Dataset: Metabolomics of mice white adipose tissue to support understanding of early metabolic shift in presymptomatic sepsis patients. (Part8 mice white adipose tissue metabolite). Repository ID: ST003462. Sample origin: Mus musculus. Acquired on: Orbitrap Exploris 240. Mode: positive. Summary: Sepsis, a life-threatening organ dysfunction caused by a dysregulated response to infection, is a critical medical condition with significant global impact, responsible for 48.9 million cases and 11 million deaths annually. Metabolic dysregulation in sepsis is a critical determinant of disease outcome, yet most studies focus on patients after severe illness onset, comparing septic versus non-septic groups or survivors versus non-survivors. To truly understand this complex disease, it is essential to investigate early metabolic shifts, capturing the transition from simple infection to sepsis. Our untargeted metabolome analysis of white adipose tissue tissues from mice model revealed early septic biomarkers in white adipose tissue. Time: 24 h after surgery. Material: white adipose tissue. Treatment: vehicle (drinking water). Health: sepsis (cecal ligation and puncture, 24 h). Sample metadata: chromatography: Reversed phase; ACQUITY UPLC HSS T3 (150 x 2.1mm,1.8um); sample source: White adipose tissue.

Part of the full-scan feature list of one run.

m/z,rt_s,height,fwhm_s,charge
274.092,78,3.3e5,3,-
292.103,78,2.4e5,4,-
119.084,78,2.0e5,4,-
263.889,78,8.3e4,7,-
176.103,79,3.0e5,4,-
159.076,79,2.7e5,3,-
233.063,79,2.0e5,4,-
115.963,79,1.3e5,219,-
264.873,79,1.1e5,7,-
189.016,79,8.7e4,5,-
168.087,80,6.3e5,3,-
146.081,80,3.7e5,3,-
133.050,80,2.2e5,3,-
164.128,80,1.7e5,3,-
132.065,80,1.2e5,3,-
238.099,80,8.2e4,5,-
73.028,80,6.9e4,3,-
222.097,80,5.7e5,3,-
138.055,80,5.7e5,3,-
260.053,80,5.4e5,3,-
168.066,80,4.7e5,3,-
126.055,80,4.5e5,3,-
406.132,80,3.3e5,3,-
150.076,80,2.4e5,3,-
144.065,80,2.3e5,4,-
166.053,80,1.8e5,3,-
425.977,80,1.7e5,3,-
384.150,80,1.7e5,3,-
86.096,80,1.3e5,4,-
132.102,80,9.9e4,3,-
280.092,80,9.0e4,3,-
426.985,81,6.1e5,3,-
286.961,81,4.7e5,3,-
184.073,81,4.0e5,4,-
285.954,81,1.8e5,3,-
114.003,81,1.6e5,3,-
258.966,81,1.1e5,3,-
130.086,81,9.8e4,5,-
419.316,81,7.6e4,3,-
304.175,81,7.3e4,4,-
87.044,82,4.3e5,4,-
97.076,82,8.5e4,3,-
115.037,82,4.6e5,5,-
144.102,82,1.7e5,2,-
192.980,83,5.7e5,4,-
193.151,83,4.2e5,3,-
118.943,83,2.3e5,16,-
114.055,83,1.1e5,8,-
111.148,84,8.6e5,3,-
203.086,84,8.4e5,3,-
88.076,84,3.0e5,16,-
134.961,84,2.8e5,4,-
68.129,84,2.1e5,3,-
68.130,84,2.0e5,3,-
66.115,84,1.9e5,3,-
66.116,84,1.9e5,3,-
158.096,84,1.3e5,31,-
75.969,84,1.1e5,8,-
163.110,84,8.5e5,3,-
158.962,84,1.6e5,7,-
72.961,84,1.5e5,7,-
136.021,84,1.4e5,11,-
140.070,84,1.2e5,5,-
90.948,84,8.6e4,7,-
69.045,85,5.8e5,5,-
188.176,85,4.8e5,3,-
159.946,85,1.2e5,7,-
76.076,87,5.7e5,2,-
224.076,87,4.1e5,3,-
189.039,87,3.3e5,3,-
242.087,87,2.4e5,3,-
115.039,87,8.1e4,7,-
462.825,87,7.0e4,3,-
114.091,87,3.8e5,18,-
84.044,87,2.3e5,5,-
182.102,87,8.5e4,3,-
132.102,88,1.4e5,4,-
252.144,88,1.2e5,3,-
259.113,88,1.1e5,5,-
262.001,88,8.4e4,3,-
144.065,89,7.2e5,3,1
260.053,89,3.2e5,3,1
126.055,89,2.7e5,4,-
344.155,89,2.7e5,3,-
349.110,89,2.3e5,3,-
465.169,89,2.2e5,2,-
327.129,89,2.1e5,3,-
98.060,89,1.6e5,3,-
215.995,89,1.3e5,3,-
273.097,89,1.1e5,3,-
291.107,89,1.0e5,3,-
117.068,89,7.9e4,2,-
365.084,89,7.4e4,3,-
181.071,89,7.1e4,3,-
168.066,89,5.0e5,5,1
461.189,89,8.2e4,3,-
173.042,90,7.9e5,3,-
189.135,90,3.5e5,2,-
168.087,90,3.4e5,3,-
150.076,90,1.9e5,3,-
115.087,90,1.5e5,3,-
133.050,90,1.0e5,3,-
201.087,90,9.6e4,3,-
160.097,90,8.6e4,4,-
72.937,90,7.4e4,24,-
384.150,91,3.8e5,3,-
191.103,91,2.7e5,3,-
406.132,91,1.8e5,3,-
366.139,91,7.9e4,5,-
69.045,92,4.7e5,19,-
206.102,92,4.7e5,3,-
404.168,92,3.3e5,2,-
111.055,92,2.5e5,3,-
246.095,92,2.0e5,3,-
192.123,92,1.5e5,3,-
73.969,93,3.9e5,26,-
345.078,93,3.3e5,2,-
154.059,93,1.6e5,4,-
118.943,93,1.6e5,7,-
136.048,93,1.4e5,3,-
213.991,93,7.5e4,3,-
147.076,93,7.0e4,4,-
162.956,93,6.1e5,3,-
276.192,93,6.1e5,2,-
162.076,93,4.6e5,3,-
188.128,93,4.5e5,3,-
144.102,93,4.5e5,3,-
286.105,93,3.1e5,2,-
232.001,93,2.9e5,3,-
163.940,93,2.6e5,3,-
172.992,93,2.2e5,26,-
252.144,93,1.9e5,4,-
87.044,93,1.5e5,3,-
249.156,93,1.3e5,3,-
134.027,93,1.2e5,2,-
94.065,93,1.1e5,2,-
143.082,93,1.1e5,3,-
258.988,93,1.0e5,2,-
246.181,93,1.0e5,3,-
515.219,93,1.0e5,3,-
322.879,93,9.7e4,6,-
238.099,93,9.3e4,107,-
175.988,93,8.4e4,10,-
127.050,93,7.7e4,3,-
260.197,95,4.5e5,3,-
80.049,95,3.5e5,13,-
292.103,95,2.8e5,3,1
120.066,95,1.7e5,5,-
274.092,95,1.1e5,4,-
231.063,95,1.1e5,3,-
215.016,95,3.5e5,4,-
230.990,95,9.7e4,4,-
152.071,95,7.2e4,6,-
169.097,95,6.9e4,6,-
134.118,96,8.2e5,4,1
88.076,96,2.6e5,24,-
224.076,96,2.4e5,10,1
242.087,96,1.6e5,9,1
186.106,97,2.8e5,4,1
292.018,97,1.1e5,4,-
171.076,98,4.0e5,4,-
404.168,98,2.3e5,4,-
161.092,98,1.2e5,4,-
116.107,99,1.3e5,3,-
187.058,100,1.2e5,4,-
175.108,100,9.8e4,4,-
75.044,100,7.4e4,5,-
217.068,101,3.0e5,4,-
163.060,101,3.0e5,4,-
85.028,101,1.4e5,4,-
145.050,101,1.1e5,4,-
97.028,101,9.3e4,4,-
212.113,101,8.7e4,4,-
91.039,101,8.1e4,4,-
127.039,101,7.1e4,4,-
375.224,101,1.2e5,4,-
188.115,102,1.6e5,4,2
141.066,104,4.3e5,4,1
248.113,104,2.2e5,4,1
190.144,104,1.4e5,5,-
127.073,105,1.7e5,3,-
400.800,105,7.8e4,30,-
198.087,106,1.6e5,4,-
113.071,106,1.3e5,4,-
187.108,107,7.6e4,4,-
119.959,109,1.5e5,16,-
229.118,109,8.0e4,3,-
104.107,109,6.1e5,6,-
255.098,109,6.0e5,3,1
69.045,109,4.3e5,21,-
81.047,109,1.4e5,6,-
324.059,109,1.2e5,3,-
112.051,109,6.9e4,6,-
123.055,110,3.8e5,4,1
160.133,110,3.3e5,3,1
176.164,110,2.1e5,3,-
113.060,110,1.7e5,6,-
218.011,110,1.5e5,3,-
116.107,110,8.1e4,3,-
684.256,112,7.9e4,2,-
